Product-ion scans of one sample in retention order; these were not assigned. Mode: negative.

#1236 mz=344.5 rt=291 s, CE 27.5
Peak m/z	rel. int.
271.2	6
279.5	33
280.4	85
281.4	100
282.4	47
313.3	4
323.5	12
324.4	26
325.4	36
326.4	19

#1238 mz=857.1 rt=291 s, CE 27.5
Peak m/z	rel. int.
836.1	11
837.7	5
840.3	95
841.3	6
842.3	36
844.0	7
844.6	100

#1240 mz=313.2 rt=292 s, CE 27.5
Peak m/z	rel. int.
251.2	100
252.2	15
295.2	49
296.2	9

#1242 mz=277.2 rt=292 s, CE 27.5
Peak m/z	rel. int.
205.2	45
206.2	4
221.0	8
233.2	100
234.2	9

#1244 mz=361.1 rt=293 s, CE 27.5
Peak m/z	rel. int.
299.2	100
300.3	15
317.3	25
318.2	3
325.3	4
343.2	39
344.2	7

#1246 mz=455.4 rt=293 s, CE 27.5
Peak m/z	rel. int.
323.2	25
336.3	91
337.2	21
340.3	71
341.3	17
380.2	100
381.4	24
393.4	70
394.4	12
398.2	12
411.4	79
412.4	15
437.3	37
438.3	12

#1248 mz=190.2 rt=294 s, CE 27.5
Peak m/z	rel. int.
190.2	100

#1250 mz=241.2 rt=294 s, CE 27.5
Peak m/z	rel. int.
83.0	4
111.0	7
129.0	100
195.2	6
197.2	5
221.1	4
223.1	76

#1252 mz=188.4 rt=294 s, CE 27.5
Peak m/z	rel. int.
108.9	1
111.0	1
128.2	1
143.0	1
162.8	1
168.2	1
169.2	2
169.9	1
188.4	100

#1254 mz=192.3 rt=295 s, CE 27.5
Peak m/z	rel. int.
191.2	100
192.2	23

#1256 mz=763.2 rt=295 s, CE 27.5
Peak m/z	rel. int.
616.5	100
642.5	13
701.6	7

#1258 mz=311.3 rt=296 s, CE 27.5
Peak m/z	rel. int.
139.1	5
171.0	8
193.1	4
211.2	5
293.2	100
294.2	19

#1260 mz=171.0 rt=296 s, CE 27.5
Peak m/z	rel. int.
125.0	1
127.1	1
152.9	1
171.0	100

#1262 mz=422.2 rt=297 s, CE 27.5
Peak m/z	rel. int.
123.9	50
150.9	4
203.0	26
229.0	5
232.0	22
256.0	35
257.0	4
314.2	7
316.1	100
317.2	14
377.2	3
390.0	4
392.2	4
406.2	4

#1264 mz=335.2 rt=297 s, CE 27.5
Peak m/z	rel. int.
203.2	8
207.2	6
231.1	4
247.1	31
251.2	4
255.1	7
259.1	10
277.2	9
294.9	11
299.1	18
315.6	6
316.6	17
317.2	100
318.2	14

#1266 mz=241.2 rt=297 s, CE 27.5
Peak m/z	rel. int.
113.0	31
127.0	100
128.2	9
129.1	6
183.9	13
184.8	6
197.0	11
222.4	4
223.2	27
224.2	6

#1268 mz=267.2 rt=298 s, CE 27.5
Peak m/z	rel. int.
85.0	7
157.1	29
167.0	16
169.1	7
179.1	100
180.1	13
181.1	13
195.1	8
204.2	5
205.1	14
223.2	51
224.0	10
248.3	6
249.1	85

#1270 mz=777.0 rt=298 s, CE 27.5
Peak m/z	rel. int.
637.3	34
684.1	37
688.7	25
702.2	26
704.3	25
716.2	35
732.2	100
733.3	36
744.4	52
755.4	57
757.8	28
758.6	29
759.7	45
760.5	63

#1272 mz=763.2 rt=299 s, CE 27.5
Peak m/z	rel. int.
616.4	100
642.6	14
701.6	5

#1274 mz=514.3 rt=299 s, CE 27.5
Peak m/z	rel. int.
351.3	1
353.1	8
354.3	2
369.7	2
370.9	4
371.5	2
412.3	2
430.4	2
431.8	1
432.4	2
496.3	6
497.3	3
512.3	2
514.4	100

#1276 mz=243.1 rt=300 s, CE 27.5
Peak m/z	rel. int.
97.0	5
98.9	7
127.1	15
197.2	100
198.1	4
207.1	14
223.1	16
224.1	5
225.2	23
243.2	6

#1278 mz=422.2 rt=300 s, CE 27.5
Peak m/z	rel. int.
124.0	24
150.9	6
203.1	11
232.1	21
256.1	47
257.2	10
316.1	100
317.2	17
377.1	5
379.3	4
392.0	5
403.2	5
405.2	6
406.2	9

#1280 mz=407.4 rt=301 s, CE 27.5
Peak m/z	rel. int.
251.2	7
289.2	14
325.3	7
326.7	5
327.4	13
343.3	83
344.6	26
345.3	100
346.4	26
353.2	18
354.4	4
371.2	12
372.4	5
389.2	7

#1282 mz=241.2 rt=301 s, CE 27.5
Peak m/z	rel. int.
83.1	12
139.0	5
157.0	26
197.1	15
223.2	100
224.1	13

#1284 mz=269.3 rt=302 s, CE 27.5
Peak m/z	rel. int.
169.1	42
170.1	4
171.1	7
195.1	4
223.1	13
224.2	5
225.2	4
233.4	3
249.2	6
251.2	100
252.3	13

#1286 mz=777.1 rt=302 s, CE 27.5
Peak m/z	rel. int.
306.5	51
471.0	46
481.4	80
485.4	42
528.4	43
615.1	68
616.5	72
697.7	77
714.6	100
733.5	45
743.9	59
757.8	67
758.5	66
759.5	43

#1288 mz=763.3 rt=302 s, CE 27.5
Peak m/z	rel. int.
616.5	100
642.5	17
701.7	5

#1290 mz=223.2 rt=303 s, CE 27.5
Peak m/z	rel. int.
95.9	15
98.0	4
123.9	10
141.0	100
195.0	10
205.1	6
223.2	3

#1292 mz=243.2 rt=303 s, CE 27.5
Peak m/z	rel. int.
85.0	3
141.1	14
197.1	100
198.1	8
199.2	4
207.1	7
223.2	8
225.2	12

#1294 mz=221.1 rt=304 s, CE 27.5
Peak m/z	rel. int.
123.1	4
177.1	100
203.1	9

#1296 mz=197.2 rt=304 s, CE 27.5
Peak m/z	rel. int.
83.0	1
153.1	1
165.0	2
179.1	19
197.1	100

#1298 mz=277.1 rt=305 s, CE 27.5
Peak m/z	rel. int.
205.1	60
233.1	100

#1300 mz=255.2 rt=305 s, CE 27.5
Peak m/z	rel. int.
97.1	4
113.1	28
141.0	100
142.0	3
210.4	3
211.3	8
237.1	37
238.2	3

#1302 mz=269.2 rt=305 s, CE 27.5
Peak m/z	rel. int.
127.1	11
139.1	33
141.0	35
155.0	16
157.2	12
197.2	4
223.2	13
224.2	7
225.2	100
226.2	14
250.3	9
251.2	78
252.3	7
269.1	9

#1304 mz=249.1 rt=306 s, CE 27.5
Peak m/z	rel. int.
205.1	100
206.1	8

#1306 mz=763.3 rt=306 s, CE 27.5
Peak m/z	rel. int.
616.5	100
642.5	16
701.7	6

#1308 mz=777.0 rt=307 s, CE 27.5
Peak m/z	rel. int.
589.1	32
626.5	23
643.1	19
657.2	100
659.1	16
660.4	17
687.5	24
731.8	24
732.7	24
733.5	24
742.7	29
744.0	21
759.3	36
762.6	21

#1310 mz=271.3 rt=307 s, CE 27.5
Peak m/z	rel. int.
113.0	5
139.0	3
141.1	9
225.2	53
226.2	10
253.2	100
254.3	16
269.2	3
271.3	4

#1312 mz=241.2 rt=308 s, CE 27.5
Peak m/z	rel. int.
141.0	100

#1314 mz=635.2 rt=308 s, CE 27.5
Peak m/z	rel. int.
245.1	8
307.1	8
407.2	100
408.3	11
463.3	10
481.3	27
482.2	5
543.2	13

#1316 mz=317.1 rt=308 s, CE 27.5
Peak m/z	rel. int.
152.9	14
199.1	10
253.2	56
254.2	8
273.0	100
299.2	4

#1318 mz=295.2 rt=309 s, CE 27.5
Peak m/z	rel. int.
113.0	5
155.2	3
171.0	44
179.1	30
180.0	4
181.1	9
183.1	4
195.0	10
251.2	17
252.3	3
277.2	100
278.2	6

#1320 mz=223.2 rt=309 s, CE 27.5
Peak m/z	rel. int.
203.2	3
205.1	100
206.2	3
223.2	33

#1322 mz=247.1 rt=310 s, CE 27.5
Peak m/z	rel. int.
149.1	10
203.1	100

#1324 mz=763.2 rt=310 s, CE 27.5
Peak m/z	rel. int.
616.5	100
642.5	14
701.6	5

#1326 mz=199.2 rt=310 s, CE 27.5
Peak m/z	rel. int.
181.2	1
199.1	100

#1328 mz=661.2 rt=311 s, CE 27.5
Peak m/z	rel. int.
245.1	7
307.0	7
433.2	100
434.2	14
489.3	11
507.3	24
508.2	5
569.2	11

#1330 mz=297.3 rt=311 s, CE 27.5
Peak m/z	rel. int.
169.1	7
185.0	100
186.1	8
209.2	4
253.3	5
279.1	54
280.2	9

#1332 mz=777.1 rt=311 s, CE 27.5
Peak m/z	rel. int.
363.4	27
548.5	35
568.6	52
569.5	41
642.7	100
643.7	41
687.8	42
713.9	26
717.0	68
718.3	22
719.4	59
758.3	52
759.5	43
761.5	38

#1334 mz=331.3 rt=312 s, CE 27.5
Peak m/z	rel. int.
313.3	100
314.3	16
331.2	4

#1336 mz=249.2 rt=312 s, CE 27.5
Peak m/z	rel. int.
151.0	5
205.1	100
229.2	4
231.3	17

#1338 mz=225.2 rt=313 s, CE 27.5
Peak m/z	rel. int.
207.2	6
225.1	100

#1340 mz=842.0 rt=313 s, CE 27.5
Peak m/z	rel. int.
678.7	4
695.4	34
721.4	64
722.4	18
765.5	5
766.4	8
780.5	100
790.6	9

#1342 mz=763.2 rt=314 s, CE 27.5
Peak m/z	rel. int.
616.5	100
642.5	14
687.6	4
701.6	7

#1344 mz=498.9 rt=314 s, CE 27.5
Peak m/z	rel. int.
225.1	53
249.3	100
250.4	9
251.3	6
378.2	5
425.4	17
428.4	10
439.4	5
453.5	5
455.4	11
456.3	10
467.1	7
479.4	14
481.3	23

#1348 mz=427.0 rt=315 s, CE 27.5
Peak m/z	rel. int.
213.3	39
319.2	100
344.1	24
363.4	67
364.6	17
368.2	23
369.3	27
370.2	23
382.2	25
383.3	47
394.1	43
407.4	28
408.3	29
409.1	17

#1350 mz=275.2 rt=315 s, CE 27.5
Peak m/z	rel. int.
177.1	14
231.2	100
257.3	7

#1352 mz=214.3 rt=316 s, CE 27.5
Peak m/z	rel. int.
195.1	7
214.2	100

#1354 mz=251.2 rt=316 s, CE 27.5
Peak m/z	rel. int.
82.9	3
206.2	6
215.2	3
233.2	100
234.1	25
251.1	16

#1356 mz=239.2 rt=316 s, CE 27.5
Peak m/z	rel. int.
221.1	11
222.1	1
239.2	100

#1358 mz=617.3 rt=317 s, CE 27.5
Peak m/z	rel. int.
203.3	3
223.0	7
241.0	42
257.2	27
301.2	90
302.4	19
315.0	70
316.1	4
437.2	100
438.2	19

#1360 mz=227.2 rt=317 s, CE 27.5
Peak m/z	rel. int.
125.1	1
153.1	1
184.2	1
209.2	5
227.1	100

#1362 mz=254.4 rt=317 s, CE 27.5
Peak m/z	rel. int.
121.0	4
197.1	6
209.2	3
211.0	2
230.4	2
233.5	8
234.3	41
235.2	6
254.4	100

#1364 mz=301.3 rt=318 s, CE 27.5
Peak m/z	rel. int.
203.2	5
257.2	100
283.2	3

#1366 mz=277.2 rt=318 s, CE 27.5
Peak m/z	rel. int.
179.2	4
233.2	100
257.2	5
259.2	27
275.2	4

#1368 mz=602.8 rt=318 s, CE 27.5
Peak m/z	rel. int.
257.2	25
277.3	70
278.1	8
301.4	100
302.2	8

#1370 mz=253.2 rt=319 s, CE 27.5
Peak m/z	rel. int.
82.9	1
97.1	1
235.2	12
236.3	3
253.2	100

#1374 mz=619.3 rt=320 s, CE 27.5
Peak m/z	rel. int.
223.0	4
241.0	34
259.3	8
303.3	100
304.3	17
315.1	47
316.0	3
439.2	78
440.2	14

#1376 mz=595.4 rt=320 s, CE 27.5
Peak m/z	rel. int.
223.0	4
241.0	40
279.2	100
280.3	16
315.0	47
316.1	3
415.2	70
416.4	12

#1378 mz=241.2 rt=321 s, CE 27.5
Peak m/z	rel. int.
223.2	10
224.2	3
225.2	1
241.2	100

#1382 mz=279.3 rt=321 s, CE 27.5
Peak m/z	rel. int.
243.4	4
259.1	6
261.2	100
262.2	13
279.2	5

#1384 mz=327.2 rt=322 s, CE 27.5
Peak m/z	rel. int.
191.2	9
283.2	100

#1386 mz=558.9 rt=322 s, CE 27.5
Peak m/z	rel. int.
230.3	61
285.5	40
329.5	49
330.4	100
377.5	12
427.4	23
428.3	20
484.3	89
495.1	10
503.4	16
514.5	22
531.5	16
532.8	10
558.5	17

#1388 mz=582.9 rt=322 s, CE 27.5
Peak m/z	rel. int.
279.3	100

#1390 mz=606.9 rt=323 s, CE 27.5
Peak m/z	rel. int.
259.1	12
279.2	60
280.3	10
303.2	100
304.2	13

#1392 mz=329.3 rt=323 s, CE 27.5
Peak m/z	rel. int.
231.2	8
285.2	100
311.2	5

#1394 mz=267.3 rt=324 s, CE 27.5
Peak m/z	rel. int.
96.8	4
247.5	3
249.2	100
250.5	12
267.2	96

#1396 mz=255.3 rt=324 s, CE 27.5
Peak m/z	rel. int.
237.3	18
255.2	100

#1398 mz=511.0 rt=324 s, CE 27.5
Peak m/z	rel. int.
153.0	7
227.0	7
281.2	36
282.3	100
283.5	4
444.8	4
448.9	7
453.7	3
468.4	6
478.4	9
479.5	4
494.6	3
495.9	12
510.8	3

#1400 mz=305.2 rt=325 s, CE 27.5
Peak m/z	rel. int.
219.1	4
261.3	100
285.3	3
287.2	36
303.4	6

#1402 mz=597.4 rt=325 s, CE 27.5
Peak m/z	rel. int.
241.1	31
241.9	4
281.2	100
282.3	13
315.1	39
417.2	64
418.2	10

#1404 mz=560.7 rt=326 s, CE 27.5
Peak m/z	rel. int.
255.2	49
279.3	24
281.3	100
282.3	6
296.2	6
297.4	5
417.7	3
427.4	21
428.5	15

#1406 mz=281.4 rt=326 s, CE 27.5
Peak m/z	rel. int.
245.1	3
263.3	77
264.3	9
281.2	100

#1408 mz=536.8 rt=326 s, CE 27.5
Peak m/z	rel. int.
207.1	10
310.2	34
311.2	41
336.3	67
337.5	16
352.4	14
435.3	17
489.3	11
504.5	28
505.8	15
506.5	100
507.6	23
518.5	7
535.3	9

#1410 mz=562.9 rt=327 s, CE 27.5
Peak m/z	rel. int.
236.0	49
249.3	41
281.3	58
373.3	30
389.2	40
425.3	27
461.5	19
481.3	26
501.7	100
505.4	35
507.5	50
531.9	49
532.7	31
545.8	56

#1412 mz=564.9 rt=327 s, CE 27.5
Peak m/z	rel. int.
281.4	100
282.3	63

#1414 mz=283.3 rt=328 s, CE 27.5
Peak m/z	rel. int.
125.0	4
264.3	100
265.2	10
283.3	43

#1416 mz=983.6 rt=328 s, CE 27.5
Peak m/z	rel. int.
687.5	100

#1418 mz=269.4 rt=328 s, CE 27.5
Peak m/z	rel. int.
251.3	56
252.5	5
269.4	100

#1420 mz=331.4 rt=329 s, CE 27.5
Peak m/z	rel. int.
233.2	14
234.2	4
287.3	100
288.3	14
313.3	33
314.3	9

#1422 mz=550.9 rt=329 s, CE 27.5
Peak m/z	rel. int.
247.2	18
281.3	96
287.5	14
324.1	18
352.3	13
415.7	14
416.7	16
461.1	12
478.4	100
479.6	29
531.7	40
532.6	12
535.1	15
550.6	19

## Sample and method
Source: Rattus norvegicus
Mass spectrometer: Thermo Q Exactive Orbitrap
Study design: Study of cerebral metabolite pools in rat brain after acute cocaine injection and after withdrawal following repeated cocaine, compared with controls.
Method: negative mode, reversed phase C18-PFP
Material: brain tissue
Sample: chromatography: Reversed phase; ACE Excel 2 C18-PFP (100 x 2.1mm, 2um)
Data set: Cocaine administration and withdrawal
Repository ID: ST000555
